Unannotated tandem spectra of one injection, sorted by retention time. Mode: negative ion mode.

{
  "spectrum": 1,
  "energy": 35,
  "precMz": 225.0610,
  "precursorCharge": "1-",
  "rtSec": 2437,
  "mz_values": [178.977,207.031],
  "intensity_values": [999,29]
}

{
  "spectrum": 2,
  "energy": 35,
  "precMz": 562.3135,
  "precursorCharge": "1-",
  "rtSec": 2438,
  "mz_values": [277.294,502.139],
  "intensity_values": [14,999]
}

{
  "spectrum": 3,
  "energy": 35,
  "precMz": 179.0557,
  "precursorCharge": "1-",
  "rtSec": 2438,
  "mz_values": [71.030,86.993,89.094,93.007,101.069,113.112,115.023,116.987,118.962,124.997,131.044,134.952,141.080,143.053,148.971,159.008,161.061],
  "intensity_values": [36,123,557,12,105,167,10,53,372,42,145,23,25,544,114,49,999]
}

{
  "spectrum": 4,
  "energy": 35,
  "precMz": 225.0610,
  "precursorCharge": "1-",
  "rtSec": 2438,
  "mz_values": [177.660,178.990,207.161],
  "intensity_values": [10,999,17]
}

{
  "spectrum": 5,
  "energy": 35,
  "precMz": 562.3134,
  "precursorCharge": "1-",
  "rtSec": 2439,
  "mz_values": [277.311,502.118],
  "intensity_values": [12,999]
}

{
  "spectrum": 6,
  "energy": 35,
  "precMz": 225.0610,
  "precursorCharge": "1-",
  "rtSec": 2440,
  "mz_values": [178.971,207.105],
  "intensity_values": [999,29]
}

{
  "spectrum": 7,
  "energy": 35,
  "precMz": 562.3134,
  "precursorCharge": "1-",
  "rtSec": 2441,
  "mz_values": [277.355,502.127],
  "intensity_values": [12,999]
}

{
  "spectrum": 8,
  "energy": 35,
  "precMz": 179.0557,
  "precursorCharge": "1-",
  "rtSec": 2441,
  "mz_values": [58.989,70.988,87.074,88.957,98.950,101.022,113.075,117.062,118.995,125.004,129.052,131.024,135.012,141.121,143.085,149.097,158.886,159.913,161.085],
  "intensity_values": [31,27,132,701,42,133,172,61,452,52,16,160,55,59,872,128,73,22,999]
}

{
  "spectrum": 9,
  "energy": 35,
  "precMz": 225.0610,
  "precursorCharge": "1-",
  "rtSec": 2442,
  "mz_values": [179.015,207.196],
  "intensity_values": [999,34]
}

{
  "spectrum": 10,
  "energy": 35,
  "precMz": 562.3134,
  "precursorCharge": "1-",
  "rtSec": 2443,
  "mz_values": [277.275,502.147],
  "intensity_values": [14,999]
}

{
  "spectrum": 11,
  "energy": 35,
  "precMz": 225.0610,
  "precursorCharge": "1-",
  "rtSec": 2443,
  "mz_values": [161.058,179.075,207.124],
  "intensity_values": [11,999,31]
}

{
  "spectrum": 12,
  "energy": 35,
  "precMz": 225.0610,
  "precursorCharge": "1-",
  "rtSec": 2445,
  "mz_values": [178.970,207.093],
  "intensity_values": [999,23]
}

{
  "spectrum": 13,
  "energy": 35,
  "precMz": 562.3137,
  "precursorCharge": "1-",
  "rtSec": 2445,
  "mz_values": [277.325,502.153],
  "intensity_values": [14,999]
}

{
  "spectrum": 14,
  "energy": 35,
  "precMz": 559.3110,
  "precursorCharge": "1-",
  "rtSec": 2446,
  "mz_values": [235.182,253.093,277.245,512.872],
  "intensity_values": [12,65,518,999]
}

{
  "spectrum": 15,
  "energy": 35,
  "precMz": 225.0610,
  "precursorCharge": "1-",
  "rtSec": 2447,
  "mz_values": [179.039,207.163],
  "intensity_values": [999,27]
}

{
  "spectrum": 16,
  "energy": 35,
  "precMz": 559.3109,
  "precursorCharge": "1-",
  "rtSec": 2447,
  "mz_values": [235.103,253.129,277.258,512.381,512.997],
  "intensity_values": [11,81,622,172,999]
}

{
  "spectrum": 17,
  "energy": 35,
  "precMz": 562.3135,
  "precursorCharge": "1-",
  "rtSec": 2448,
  "mz_values": [277.337,502.172],
  "intensity_values": [15,999]
}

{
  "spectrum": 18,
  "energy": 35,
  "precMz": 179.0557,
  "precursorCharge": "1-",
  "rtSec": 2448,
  "mz_values": [70.950,87.043,89.040,101.052,113.047,116.983,118.966,125.116,131.105,140.888,143.112,148.975,159.017,161.035],
  "intensity_values": [45,132,442,104,147,38,356,32,141,14,540,68,37,999]
}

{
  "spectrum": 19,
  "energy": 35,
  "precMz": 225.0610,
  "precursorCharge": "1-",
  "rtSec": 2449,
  "mz_values": [178.496,179.097,207.032],
  "intensity_values": [124,999,28]
}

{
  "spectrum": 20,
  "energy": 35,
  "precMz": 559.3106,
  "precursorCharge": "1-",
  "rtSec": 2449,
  "mz_values": [235.155,253.124,277.232,512.437,513.056],
  "intensity_values": [11,79,653,244,999]
}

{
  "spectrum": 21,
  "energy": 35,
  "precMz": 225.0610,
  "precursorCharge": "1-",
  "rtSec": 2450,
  "mz_values": [178.975,207.173],
  "intensity_values": [999,31]
}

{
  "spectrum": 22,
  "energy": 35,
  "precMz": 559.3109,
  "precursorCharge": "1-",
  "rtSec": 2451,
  "mz_values": [235.137,253.229,277.336,512.375,513.009],
  "intensity_values": [11,70,623,158,999]
}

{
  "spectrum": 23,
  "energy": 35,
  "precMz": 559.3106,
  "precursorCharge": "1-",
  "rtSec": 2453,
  "mz_values": [253.168,277.220,512.296,512.969],
  "intensity_values": [80,580,110,999]
}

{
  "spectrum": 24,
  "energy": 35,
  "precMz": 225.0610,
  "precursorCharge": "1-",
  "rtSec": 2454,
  "mz_values": [178.954,207.065],
  "intensity_values": [999,33]
}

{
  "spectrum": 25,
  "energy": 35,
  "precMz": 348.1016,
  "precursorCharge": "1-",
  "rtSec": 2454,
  "mz_values": [207.124,270.146,304.017],
  "intensity_values": [999,11,866]
}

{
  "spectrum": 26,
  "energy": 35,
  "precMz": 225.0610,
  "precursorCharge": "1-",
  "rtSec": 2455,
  "mz_values": [178.957,207.093],
  "intensity_values": [999,32]
}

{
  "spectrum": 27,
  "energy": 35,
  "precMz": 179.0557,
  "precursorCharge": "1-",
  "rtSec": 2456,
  "mz_values": [59.046,87.082,89.054,101.029,113.106,115.015,117.012,118.931,125.059,130.906,135.034,141.069,143.053,149.030,159.099,161.066],
  "intensity_values": [34,74,535,89,157,10,46,368,28,111,38,14,552,78,43,999]
}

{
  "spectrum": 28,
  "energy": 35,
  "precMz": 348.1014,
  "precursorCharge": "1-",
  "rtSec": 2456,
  "mz_values": [207.041,270.123,304.044],
  "intensity_values": [999,10,846]
}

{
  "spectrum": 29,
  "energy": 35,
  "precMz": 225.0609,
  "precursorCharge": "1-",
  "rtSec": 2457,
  "mz_values": [178.954,207.128],
  "intensity_values": [999,30]
}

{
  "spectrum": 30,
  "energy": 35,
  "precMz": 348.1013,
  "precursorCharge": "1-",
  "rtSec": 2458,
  "mz_values": [207.040,270.055,304.027],
  "intensity_values": [999,13,828]
}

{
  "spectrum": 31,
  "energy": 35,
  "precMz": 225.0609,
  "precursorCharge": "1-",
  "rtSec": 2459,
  "mz_values": [160.996,178.980,207.091],
  "intensity_values": [16,999,39]
}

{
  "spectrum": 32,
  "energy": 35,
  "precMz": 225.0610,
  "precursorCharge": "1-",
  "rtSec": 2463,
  "mz_values": [179.051,207.112],
  "intensity_values": [999,35]
}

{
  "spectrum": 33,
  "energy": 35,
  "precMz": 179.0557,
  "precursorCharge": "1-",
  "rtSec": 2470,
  "mz_values": [87.109,89.055,101.138,106.015,107.023,113.119,118.953,125.091,128.913,131.034,135.058,141.125,143.076,149.087,158.938,161.116],
  "intensity_values": [131,654,65,19,50,225,400,60,10,216,14,21,696,70,40,999]
}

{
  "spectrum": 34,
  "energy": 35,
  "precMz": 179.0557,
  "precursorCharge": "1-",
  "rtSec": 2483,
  "mz_values": [71.047,87.085,89.060,105.873,113.078,115.019,117.099,118.988,125.110,130.950,135.070,141.080,142.973,148.911,151.012,159.060,161.056],
  "intensity_values": [65,97,544,21,86,22,19,464,44,126,23,29,623,57,13,68,999]
}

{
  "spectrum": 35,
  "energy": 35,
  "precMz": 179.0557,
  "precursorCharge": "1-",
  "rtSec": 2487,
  "mz_values": [71.090,74.978,81.034,86.965,89.076,101.091,107.023,113.065,117.068,119.036,125.115,131.019,143.089,148.966,159.039,161.087],
  "intensity_values": [88,19,12,92,570,117,36,112,55,403,24,132,661,97,47,999]
}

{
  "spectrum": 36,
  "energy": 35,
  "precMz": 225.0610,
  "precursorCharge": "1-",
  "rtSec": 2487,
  "mz_values": [160.958,179.032,207.072],
  "intensity_values": [13,999,38]
}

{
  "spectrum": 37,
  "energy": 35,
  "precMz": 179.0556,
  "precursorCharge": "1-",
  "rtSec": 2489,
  "mz_values": [83.022,87.043,88.973,101.064,112.928,117.050,119.017,124.923,130.965,141.063,143.043,149.013,159.028,161.071,164.049],
  "intensity_values": [12,83,636,141,104,59,329,45,152,14,416,99,61,999,16]
}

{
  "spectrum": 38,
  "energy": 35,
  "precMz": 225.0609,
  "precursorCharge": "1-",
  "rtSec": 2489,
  "mz_values": [179.069,207.165],
  "intensity_values": [999,27]
}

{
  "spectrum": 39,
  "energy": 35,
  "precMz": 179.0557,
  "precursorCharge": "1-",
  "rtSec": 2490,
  "mz_values": [59.069,71.008,87.038,88.941,98.921,101.080,113.060,117.049,119.028,130.990,135.160,140.895,143.083,149.003,159.037,160.982],
  "intensity_values": [13,50,120,548,31,84,101,76,364,139,21,14,597,100,56,999]
}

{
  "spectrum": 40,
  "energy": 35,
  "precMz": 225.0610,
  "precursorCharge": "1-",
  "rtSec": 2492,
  "mz_values": [179.065,207.006],
  "intensity_values": [999,40]
}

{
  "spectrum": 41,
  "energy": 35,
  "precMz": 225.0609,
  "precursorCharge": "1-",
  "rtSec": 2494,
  "mz_values": [178.985,207.217],
  "intensity_values": [999,44]
}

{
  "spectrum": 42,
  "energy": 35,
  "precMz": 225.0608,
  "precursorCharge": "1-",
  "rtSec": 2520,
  "mz_values": [161.039,178.996,207.131],
  "intensity_values": [11,999,41]
}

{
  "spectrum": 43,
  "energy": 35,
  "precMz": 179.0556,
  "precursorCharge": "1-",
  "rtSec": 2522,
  "mz_values": [59.075,71.090,87.101,89.030,92.899,101.035,106.942,113.001,117.075,119.086,130.086,131.021,134.972,137.157,140.974,143.095,149.161,151.005,159.145,160.998],
  "intensity_values": [23,75,101,509,18,59,24,154,61,367,12,200,23,11,15,525,73,36,57,999]
}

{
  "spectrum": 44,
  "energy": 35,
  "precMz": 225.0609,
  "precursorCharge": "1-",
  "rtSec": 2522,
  "mz_values": [179.097,207.013],
  "intensity_values": [999,49]
}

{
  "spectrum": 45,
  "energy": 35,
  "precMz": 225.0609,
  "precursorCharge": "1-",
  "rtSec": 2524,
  "mz_values": [179.004,207.159],
  "intensity_values": [999,42]
}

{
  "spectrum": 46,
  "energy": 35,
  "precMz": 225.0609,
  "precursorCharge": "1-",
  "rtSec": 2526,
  "mz_values": [179.068,207.093],
  "intensity_values": [999,59]
}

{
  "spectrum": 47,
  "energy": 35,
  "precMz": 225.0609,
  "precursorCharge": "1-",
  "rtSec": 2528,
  "mz_values": [178.976,207.139],
  "intensity_values": [999,32]
}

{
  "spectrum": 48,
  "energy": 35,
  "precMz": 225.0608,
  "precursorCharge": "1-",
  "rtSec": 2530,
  "mz_values": [160.961,178.974,207.104],
  "intensity_values": [11,999,34]
}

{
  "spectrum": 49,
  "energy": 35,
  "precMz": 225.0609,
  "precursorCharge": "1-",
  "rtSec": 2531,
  "mz_values": [177.808,179.040,206.999],
  "intensity_values": [19,999,44]
}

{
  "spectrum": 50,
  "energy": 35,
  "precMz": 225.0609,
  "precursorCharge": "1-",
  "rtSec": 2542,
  "mz_values": [179.070,207.200],
  "intensity_values": [999,50]
}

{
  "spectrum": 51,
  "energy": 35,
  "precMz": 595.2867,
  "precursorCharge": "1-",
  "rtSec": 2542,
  "mz_values": [223.077,241.113,258.963,279.267,315.161,333.073,415.266,433.274],
  "intensity_values": [298,514,27,345,999,86,12,15]
}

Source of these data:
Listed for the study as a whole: Jatropha curcas, blank sample
Mass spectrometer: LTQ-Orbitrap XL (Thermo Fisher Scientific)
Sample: isolate: KDRI2022_SE15_JC0003; tissue: fruit; organism: Jatropha curcas
Project: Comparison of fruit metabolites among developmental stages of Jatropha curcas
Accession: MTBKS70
